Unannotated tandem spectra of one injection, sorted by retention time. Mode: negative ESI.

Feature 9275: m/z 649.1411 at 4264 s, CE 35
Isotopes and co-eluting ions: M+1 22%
255.290|6  272.148|6  273.184|5  376.233|4  393.322|4  564.438|4  589.374|5  590.778|5  592.371|4  595.883|5  603.845|20  604.534|10  606.168|100  632.054|16

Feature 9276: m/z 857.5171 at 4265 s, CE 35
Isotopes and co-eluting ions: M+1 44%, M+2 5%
241.099|12  277.061|12  278.793|9  297.020|21  315.165|7  415.208|81  433.250|10  577.400|100  579.546|8  595.465|17  693.534|8  821.515|20  824.913|9  839.623|13

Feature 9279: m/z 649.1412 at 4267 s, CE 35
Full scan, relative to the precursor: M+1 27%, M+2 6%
254.050|6  272.117|21  375.226|6  605.137|100  605.890|5

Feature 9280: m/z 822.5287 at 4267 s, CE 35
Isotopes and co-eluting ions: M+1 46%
702.298|3  761.902|8  762.571|100  776.381|3  786.399|5

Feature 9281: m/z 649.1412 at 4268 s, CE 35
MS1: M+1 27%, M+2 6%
272.111|23  273.081|9  447.062|3  452.398|4  468.493|3  507.708|6  536.831|5  578.292|8  604.120|8  606.192|100  631.601|4  635.653|4

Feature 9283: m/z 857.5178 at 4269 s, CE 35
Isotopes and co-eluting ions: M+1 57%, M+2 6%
241.077|10  277.163|5  278.037|5  279.178|68  415.273|55  418.061|5  433.181|5  547.337|7  577.431|100  579.219|6  595.482|19  597.141|7  738.196|4  811.771|7

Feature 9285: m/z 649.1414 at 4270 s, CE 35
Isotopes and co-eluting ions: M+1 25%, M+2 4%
254.164|3  272.088|17  605.227|100  618.736|5

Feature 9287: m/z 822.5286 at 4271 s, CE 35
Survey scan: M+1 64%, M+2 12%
723.971|3  748.335|4  749.995|4  761.880|12  762.559|100  778.202|4  786.527|5

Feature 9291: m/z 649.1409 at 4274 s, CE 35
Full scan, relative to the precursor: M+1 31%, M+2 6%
272.256|8  605.252|100

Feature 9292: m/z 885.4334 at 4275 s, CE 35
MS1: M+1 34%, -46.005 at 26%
547.367|34  553.292|34  676.064|60  691.346|78  734.732|30  798.365|93  809.617|34  823.458|34  835.104|34  839.088|93  841.187|100  841.981|89  842.631|44  867.666|58

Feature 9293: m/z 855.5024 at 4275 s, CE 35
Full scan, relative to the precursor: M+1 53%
279.224|100  297.191|37  413.283|71  415.359|30  575.305|90  577.257|58  593.301|30  757.317|16  773.340|14  789.007|11  811.379|15  819.255|11  826.473|13  837.376|10

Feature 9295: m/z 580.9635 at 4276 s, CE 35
281.169|6  331.206|7  358.416|4  380.933|7  473.026|4  493.273|45  507.538|3  509.261|4  536.201|4  537.313|100  542.386|3  563.258|9

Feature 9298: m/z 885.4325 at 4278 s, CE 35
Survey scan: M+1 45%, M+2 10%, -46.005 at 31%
473.074|17  512.697|13  564.335|13  587.432|28  592.304|14  639.422|50  709.653|11  779.103|24  780.375|16  819.170|19  839.183|54  841.167|23  857.349|20  866.970|100

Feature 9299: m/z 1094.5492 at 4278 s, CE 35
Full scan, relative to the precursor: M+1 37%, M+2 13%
327.310|6  397.240|5  707.488|11  725.296|5  838.403|13  953.673|5  963.446|8  989.420|59  1006.813|20  1007.595|82  1033.662|9  1050.611|18  1075.661|8  1076.397|100

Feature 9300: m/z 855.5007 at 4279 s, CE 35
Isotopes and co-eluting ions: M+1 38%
259.079|10  279.305|29  296.897|23  413.261|48  415.346|54  513.284|10  575.420|100  577.273|72  593.458|13  775.760|12  809.044|13  811.490|10  837.347|25  846.962|12

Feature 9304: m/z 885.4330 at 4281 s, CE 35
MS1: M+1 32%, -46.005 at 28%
484.077|29  535.627|57  605.389|53  771.516|56  788.932|26  798.371|38  801.395|50  818.866|44  825.688|38  849.795|62  862.788|100  865.121|24  866.994|21  867.791|31

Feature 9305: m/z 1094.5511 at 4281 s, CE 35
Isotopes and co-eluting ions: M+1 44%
327.158|6  397.108|7  707.165|10  751.397|6  838.546|9  963.574|18  989.140|47  989.758|52  1006.874|17  1007.481|88  1033.337|10  1050.648|32  1075.636|8  1076.436|100

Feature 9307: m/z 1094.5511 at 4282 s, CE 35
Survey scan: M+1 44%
327.226|14  707.207|17  708.281|23  751.588|11  963.826|12  964.540|37  989.487|24  990.531|96  1007.967|89  1008.685|84  1034.103|6  1051.333|84  1076.779|40  1077.461|100

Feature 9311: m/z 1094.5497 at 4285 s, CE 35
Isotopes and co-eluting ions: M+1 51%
327.342|5  397.322|5  707.384|8  838.345|10  963.457|9  988.689|11  989.463|69  1006.406|12  1007.484|81  1033.610|11  1049.549|11  1050.442|29  1075.415|19  1076.568|100

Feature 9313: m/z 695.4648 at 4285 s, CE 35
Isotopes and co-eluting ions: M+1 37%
279.266|100  401.241|61  402.265|6  414.452|8  415.271|53  416.382|4  433.286|28  563.299|9  564.503|3  630.971|36  635.250|3  649.138|5  651.329|12  677.387|5

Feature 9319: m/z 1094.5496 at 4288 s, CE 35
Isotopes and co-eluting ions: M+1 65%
707.022|9  708.269|24  726.339|6  822.386|14  947.314|8  964.472|27  966.669|13  989.437|25  990.551|49  1007.827|23  1008.601|96  1051.479|40  1076.521|27  1077.510|100

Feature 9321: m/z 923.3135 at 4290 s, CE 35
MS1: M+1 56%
551.316|4  567.279|11  699.284|3  727.154|44  729.295|13  741.295|4  747.237|35  781.163|19  861.276|3  875.204|51  879.317|5  887.196|8  904.629|9  905.274|100

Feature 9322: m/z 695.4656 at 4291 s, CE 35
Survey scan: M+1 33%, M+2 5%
278.155|6  401.208|37  415.265|100  433.186|53  434.439|4  443.341|9  630.972|64  635.344|3  636.548|4  649.049|7  651.388|13  659.674|5  676.736|6  677.528|4

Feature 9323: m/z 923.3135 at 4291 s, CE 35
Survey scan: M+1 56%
519.154|5  520.366|4  550.454|5  567.306|11  711.271|5  727.368|16  728.367|29  729.601|8  730.357|8  747.601|31  748.367|28  782.197|18  876.193|45  906.279|100

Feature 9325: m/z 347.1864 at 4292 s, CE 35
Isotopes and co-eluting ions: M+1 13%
257.190|4  301.340|4  303.182|100  329.221|4

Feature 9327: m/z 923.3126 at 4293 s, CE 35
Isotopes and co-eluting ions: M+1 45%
371.196|4  519.303|6  551.316|6  567.240|13  681.291|5  699.301|7  711.256|7  727.310|38  729.287|9  747.194|48  781.267|19  875.220|53  887.292|6  905.257|100

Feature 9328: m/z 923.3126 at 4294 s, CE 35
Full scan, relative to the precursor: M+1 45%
520.212|5  567.230|5  568.202|7  712.255|4  727.092|12  728.234|43  730.326|18  747.351|14  748.253|29  782.274|22  876.334|47  887.841|5  888.455|5  906.211|100

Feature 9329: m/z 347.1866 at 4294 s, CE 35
303.274|100

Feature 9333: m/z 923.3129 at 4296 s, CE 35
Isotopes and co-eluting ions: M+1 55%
501.118|4  519.282|5  549.310|6  551.240|5  567.245|13  727.298|51  729.135|19  747.122|34  781.202|17  799.306|4  874.729|4  875.374|44  887.203|9  905.266|100

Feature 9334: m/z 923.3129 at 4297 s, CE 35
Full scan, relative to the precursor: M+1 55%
551.989|5  567.215|6  568.294|7  712.272|5  727.563|24  728.232|26  729.193|5  730.185|14  747.219|13  748.304|38  782.169|11  876.241|40  888.429|7  906.133|100

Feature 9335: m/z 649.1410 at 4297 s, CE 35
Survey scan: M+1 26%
533.589|5  605.202|100  631.494|3

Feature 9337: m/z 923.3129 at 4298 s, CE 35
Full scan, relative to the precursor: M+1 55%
354.846|7  568.211|9  569.222|8  727.506|10  728.214|19  729.395|28  748.241|11  749.180|30  782.216|16  783.325|24  876.624|6  877.378|32  889.181|5  907.254|100

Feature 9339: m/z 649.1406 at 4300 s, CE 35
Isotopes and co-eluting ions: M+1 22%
605.242|100

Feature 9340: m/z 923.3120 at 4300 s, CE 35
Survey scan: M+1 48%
502.353|9  519.346|5  552.177|8  567.305|5  568.095|6  569.040|15  728.420|15  729.362|42  730.278|6  748.206|17  749.329|32  783.315|9  877.230|67  907.200|100

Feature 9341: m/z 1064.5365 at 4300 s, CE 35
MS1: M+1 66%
308.246|32  678.657|15  873.871|11  902.799|11  917.791|13  935.472|15  1002.157|100  1002.779|16  1007.948|10  1017.920|16  1028.295|27  1028.938|11  1031.853|13  1046.257|100

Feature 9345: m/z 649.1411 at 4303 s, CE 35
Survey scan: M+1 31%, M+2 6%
605.308|100

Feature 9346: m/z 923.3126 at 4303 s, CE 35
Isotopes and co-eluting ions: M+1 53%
371.088|7  552.229|13  568.190|9  727.068|21  728.243|25  729.299|49  731.223|10  748.259|16  749.183|58  783.334|14  876.718|9  877.327|61  889.094|23  907.349|100

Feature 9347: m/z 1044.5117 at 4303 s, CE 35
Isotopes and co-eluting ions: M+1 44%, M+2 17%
306.201|37  308.195|100  625.267|9  713.703|10  755.698|18  964.795|18  980.851|18  982.441|15  995.475|16  996.575|14  1013.738|10  1023.986|12  1026.032|98  1026.771|15

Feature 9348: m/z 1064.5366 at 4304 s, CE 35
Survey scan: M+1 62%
308.137|100  376.277|28  729.117|13  750.058|13  773.307|25  899.567|31  935.312|40  976.025|13  1002.348|41  1010.290|18  1020.303|15  1028.041|22  1046.363|88  1049.533|20

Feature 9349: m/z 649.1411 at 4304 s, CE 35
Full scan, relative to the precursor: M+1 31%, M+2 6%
210.114|5  317.937|3  431.512|4  563.300|11  568.792|6  588.406|7  590.208|6  604.061|12  606.284|100  609.616|5  627.322|7  631.381|9  632.684|6  634.969|7

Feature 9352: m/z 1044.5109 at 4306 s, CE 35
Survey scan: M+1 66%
306.176|23  308.097|100  677.645|16  720.593|12  742.594|13  787.672|14  926.279|10  929.014|9  946.397|6  964.469|19  982.344|16  984.430|15  1012.189|14  1026.198|44

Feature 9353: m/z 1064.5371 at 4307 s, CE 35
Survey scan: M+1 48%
308.220|95  340.187|7  667.093|9  729.480|11  883.841|13  938.440|16  984.672|19  1001.245|15  1002.394|100  1005.525|7  1006.189|8  1028.383|17  1045.908|41  1046.521|100

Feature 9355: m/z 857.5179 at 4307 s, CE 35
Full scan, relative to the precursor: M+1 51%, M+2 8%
252.234|6  277.341|18  297.155|8  413.311|9  415.288|57  577.306|100  579.651|5  595.293|18  596.264|5  601.373|6  693.208|5  710.179|6  812.979|7  830.414|5

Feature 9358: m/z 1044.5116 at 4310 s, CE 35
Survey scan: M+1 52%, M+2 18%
308.015|100  397.250|5  480.194|10  694.448|6  696.224|11  720.666|7  794.491|8  825.464|6  957.168|6  970.490|11  976.589|6  983.041|5  985.476|31  1026.243|59

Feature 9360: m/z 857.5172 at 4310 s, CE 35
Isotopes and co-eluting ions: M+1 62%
243.243|5  277.319|5  297.322|8  415.418|46  575.992|3  577.331|100  579.411|3  595.431|17  596.644|4  661.251|3  693.284|5  725.031|4  811.960|13  839.117|8

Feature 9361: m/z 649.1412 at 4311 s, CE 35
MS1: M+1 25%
320.170|4  369.133|5  377.313|3  392.132|3  394.196|3  463.470|6  584.544|5  588.289|5  590.277|5  604.588|5  605.532|22  606.218|100  614.472|4  631.494|5

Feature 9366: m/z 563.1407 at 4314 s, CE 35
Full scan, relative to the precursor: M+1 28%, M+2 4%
269.161|100  431.113|22  443.026|6

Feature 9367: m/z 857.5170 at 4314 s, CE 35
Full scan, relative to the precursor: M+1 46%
241.003|4  279.222|53  297.176|7  415.204|49  576.349|14  577.398|100  579.161|7  595.370|29  666.254|6  671.603|11  683.619|4  808.505|4  811.231|5  839.434|14

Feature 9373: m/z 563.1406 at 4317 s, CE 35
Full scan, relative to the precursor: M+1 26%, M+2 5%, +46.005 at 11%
269.165|100  431.235|16  443.223|5

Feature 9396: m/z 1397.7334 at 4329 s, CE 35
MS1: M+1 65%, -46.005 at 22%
1183.416|48  1237.431|100  1357.930|37

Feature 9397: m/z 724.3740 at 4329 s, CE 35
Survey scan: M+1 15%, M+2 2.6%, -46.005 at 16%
235.245|8  299.343|5  393.310|6  399.123|6  400.038|7  446.160|9  461.105|5  464.215|34  599.076|6  645.146|9  677.183|7  678.225|100  680.609|6  706.630|10

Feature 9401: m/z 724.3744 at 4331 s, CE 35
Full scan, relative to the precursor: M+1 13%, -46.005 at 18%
244.106|5  393.343|17  406.766|9  445.971|6  464.186|17  589.733|8  618.125|10  635.421|5  676.141|8  678.088|100  680.629|8  703.375|6  704.696|7  709.072|10

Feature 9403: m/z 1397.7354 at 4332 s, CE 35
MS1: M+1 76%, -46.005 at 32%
1367.789|100

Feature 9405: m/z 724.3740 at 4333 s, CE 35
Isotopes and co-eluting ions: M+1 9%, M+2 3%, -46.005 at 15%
236.040|10  393.336|29  398.231|5  421.264|7  446.192|17  464.163|30  672.545|9  677.901|100  678.519|30  681.206|5  684.050|6  692.435|12  703.594|31  706.336|6

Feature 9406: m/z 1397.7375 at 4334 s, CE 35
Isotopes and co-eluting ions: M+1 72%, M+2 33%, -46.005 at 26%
832.535|36  1136.928|46  1299.477|10  1358.434|100  1368.126|15

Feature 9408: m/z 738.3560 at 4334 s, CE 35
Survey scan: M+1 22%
391.103|7  401.206|46  402.232|100  403.276|5  444.116|10  606.186|11  631.176|9  649.790|5  678.233|14  695.521|5  696.416|22  702.362|5  705.581|6  717.884|6

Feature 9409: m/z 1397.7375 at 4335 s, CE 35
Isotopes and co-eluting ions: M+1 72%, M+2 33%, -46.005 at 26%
563.428|24  1337.354|63  1362.501|27  1368.535|100  1377.378|50

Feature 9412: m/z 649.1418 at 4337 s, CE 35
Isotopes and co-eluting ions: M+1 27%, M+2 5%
397.153|4  415.366|3  576.180|6  589.363|3  605.159|100  631.460|5

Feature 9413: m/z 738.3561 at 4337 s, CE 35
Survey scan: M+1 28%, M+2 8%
279.283|6  282.998|6  401.320|74  402.213|100  443.517|7  456.124|6  586.413|4  588.439|5  605.260|7  678.215|30  691.323|5  693.690|8  696.162|47  719.580|4

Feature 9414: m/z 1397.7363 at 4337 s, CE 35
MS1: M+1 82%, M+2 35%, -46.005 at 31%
1236.798|48  1368.885|100  1373.433|35

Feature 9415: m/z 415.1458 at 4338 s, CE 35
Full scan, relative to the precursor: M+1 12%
124.906|6  143.186|11  152.989|5  179.044|37  221.174|9  235.145|36  253.020|100  279.287|27  287.220|16  305.246|9  341.344|7  387.114|7  397.178|59  399.295|6

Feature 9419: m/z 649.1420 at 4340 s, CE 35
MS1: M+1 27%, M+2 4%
605.216|100

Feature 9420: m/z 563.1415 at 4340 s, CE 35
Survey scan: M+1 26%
269.156|100  431.217|21  443.272|5  502.249|3

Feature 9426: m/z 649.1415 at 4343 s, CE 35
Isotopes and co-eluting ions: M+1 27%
605.283|100

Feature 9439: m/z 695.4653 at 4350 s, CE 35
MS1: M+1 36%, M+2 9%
279.199|100  415.151|75  417.307|3  433.309|30  631.010|33  635.085|4  649.445|5  651.137|18  679.947|5

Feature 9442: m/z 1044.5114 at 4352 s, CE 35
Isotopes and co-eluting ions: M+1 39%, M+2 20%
307.231|12  308.208|100  477.134|30  656.349|16  731.437|9  753.614|16  786.478|21  981.654|15  982.497|22  985.559|32  999.336|13  1001.205|11  1025.785|36  1026.677|50

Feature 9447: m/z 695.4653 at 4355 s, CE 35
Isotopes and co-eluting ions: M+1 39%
279.346|100  415.211|61  433.277|30  630.948|28

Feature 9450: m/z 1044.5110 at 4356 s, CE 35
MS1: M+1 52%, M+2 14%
289.781|17  306.079|5  308.176|100  503.387|3  721.360|8  730.248|9  960.288|11  982.542|13  983.593|4  998.076|7  1008.234|5  1025.798|34  1026.606|39

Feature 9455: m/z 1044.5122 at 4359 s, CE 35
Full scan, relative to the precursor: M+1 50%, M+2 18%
308.115|100  712.582|12  713.387|7  714.347|6  759.413|12  915.548|9  926.412|13  982.476|4  985.294|7  1008.644|4  1026.459|29

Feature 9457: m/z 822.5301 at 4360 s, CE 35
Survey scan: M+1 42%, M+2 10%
762.474|100

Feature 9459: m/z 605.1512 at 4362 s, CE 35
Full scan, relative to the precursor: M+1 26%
269.086|100  311.115|6  443.251|4  455.228|3  473.221|39  545.312|31  563.286|80

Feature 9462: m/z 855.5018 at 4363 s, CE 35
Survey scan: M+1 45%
241.156|17  277.313|100  279.333|45  297.073|40  413.106|84  415.124|30  575.298|99  577.323|75  593.508|13  595.325|33  787.611|19  808.902|22  811.170|25  819.543|12

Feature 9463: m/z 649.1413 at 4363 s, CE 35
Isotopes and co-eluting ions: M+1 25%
391.036|5  405.102|6  432.195|6  482.371|7  535.761|3  576.745|4  591.815|3  603.378|20  604.310|11  605.439|12  606.178|100  615.223|6  631.219|13  632.262|6

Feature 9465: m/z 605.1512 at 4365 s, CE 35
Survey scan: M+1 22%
269.034|100  311.192|6  443.238|5  473.249|29  545.261|38  563.262|74

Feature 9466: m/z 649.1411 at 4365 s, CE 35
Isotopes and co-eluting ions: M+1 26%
602.552|4  605.270|100

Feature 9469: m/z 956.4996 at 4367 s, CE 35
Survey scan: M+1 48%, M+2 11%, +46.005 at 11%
309.249|6  310.106|8  327.287|38  545.330|16  589.207|9  824.354|6  825.418|27  850.824|7  851.478|45  868.909|13  869.568|100  895.504|7  912.496|48  938.386|79

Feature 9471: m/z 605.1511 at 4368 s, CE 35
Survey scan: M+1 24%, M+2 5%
269.077|100  311.174|4  443.145|6  473.203|33  545.178|37  563.180|70

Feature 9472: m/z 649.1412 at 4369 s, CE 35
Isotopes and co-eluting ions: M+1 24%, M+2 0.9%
589.336|5  605.252|100  631.348|3

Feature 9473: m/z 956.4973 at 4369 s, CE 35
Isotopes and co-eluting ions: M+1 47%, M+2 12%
310.277|11  326.126|5  327.262|41  545.310|19  546.304|5  563.441|8  589.214|9  676.338|5  825.446|23  851.380|68  869.406|100  895.525|14  912.423|53  938.435|66

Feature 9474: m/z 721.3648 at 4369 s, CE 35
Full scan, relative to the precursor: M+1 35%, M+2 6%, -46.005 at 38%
391.178|3  397.113|12  415.244|6  464.117|5  483.316|9  484.445|22  569.066|4  570.471|5  649.699|4  675.055|100  675.675|10  677.263|5  684.887|4  704.102|6

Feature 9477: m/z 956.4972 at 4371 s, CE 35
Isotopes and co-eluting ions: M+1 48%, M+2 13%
309.265|5  310.155|6  327.209|29  545.313|14  563.161|11  676.363|4  694.390|5  794.728|3  825.453|21  851.455|54  869.459|100  895.396|6  912.480|39  938.448|81

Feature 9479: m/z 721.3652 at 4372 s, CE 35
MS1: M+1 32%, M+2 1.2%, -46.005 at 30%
255.301|8  396.980|12  415.379|4  483.444|24  484.490|18  485.135|8  489.069|8  675.126|100  677.241|16  682.085|7  685.349|9  702.979|5  703.818|7  712.153|4

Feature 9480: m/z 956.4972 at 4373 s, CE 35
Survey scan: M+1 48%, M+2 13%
310.220|5  327.289|27  328.340|13  453.242|5  545.643|8  546.453|6  563.262|6  564.285|8  826.503|20  851.919|7  852.589|44  870.543|100  913.527|33  939.470|94

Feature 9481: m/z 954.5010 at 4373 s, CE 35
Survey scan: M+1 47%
307.314|12  325.303|31  543.303|26  544.249|7  561.302|9  587.255|8  740.373|9  823.393|29  827.385|8  849.546|51  867.454|100  893.587|7  910.442|30  936.432|60

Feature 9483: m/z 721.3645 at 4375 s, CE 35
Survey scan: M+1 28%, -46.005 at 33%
255.190|4  293.239|4  397.162|40  415.363|9  484.319|33  485.318|8  525.316|6  555.197|3  593.099|4  622.554|6  675.140|100  677.269|17  684.559|4  703.538|11

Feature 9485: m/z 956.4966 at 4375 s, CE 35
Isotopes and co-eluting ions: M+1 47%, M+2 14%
309.324|11  327.200|41  328.210|16  564.433|18  590.232|8  809.427|8  826.491|16  852.474|46  870.403|100  896.419|16  912.562|7  913.432|27  939.443|99  940.485|8

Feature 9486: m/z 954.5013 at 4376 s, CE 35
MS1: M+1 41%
308.187|14  325.330|64  478.228|7  543.268|15  561.376|6  587.232|7  795.506|7  823.178|7  849.545|50  867.466|100  893.475|13  910.494|51  936.399|75  938.022|9

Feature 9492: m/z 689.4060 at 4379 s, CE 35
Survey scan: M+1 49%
414.303|18  442.974|13  456.761|14  543.450|21  581.111|100  587.436|16  591.303|15  605.237|59  609.917|15  615.572|33  620.972|17  642.809|27  645.357|31  661.819|15

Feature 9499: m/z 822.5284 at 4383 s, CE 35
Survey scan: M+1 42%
762.459|100

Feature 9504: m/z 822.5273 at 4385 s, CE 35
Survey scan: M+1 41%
474.067|3  711.692|5  762.379|100  778.247|4  804.299|6  806.067|3

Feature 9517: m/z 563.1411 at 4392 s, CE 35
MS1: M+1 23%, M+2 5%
269.088|100  311.239|4  413.023|3  431.222|19  442.956|3

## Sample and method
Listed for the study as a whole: Petroselinum crispum, blank sample
Mass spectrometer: LTQ-FT (Thermo Fisher Scientific)
Sample: cultivar: Paramount; organism: Petroselinum crispum; tissue: shoot
Data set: LC-MS analysis of parsley
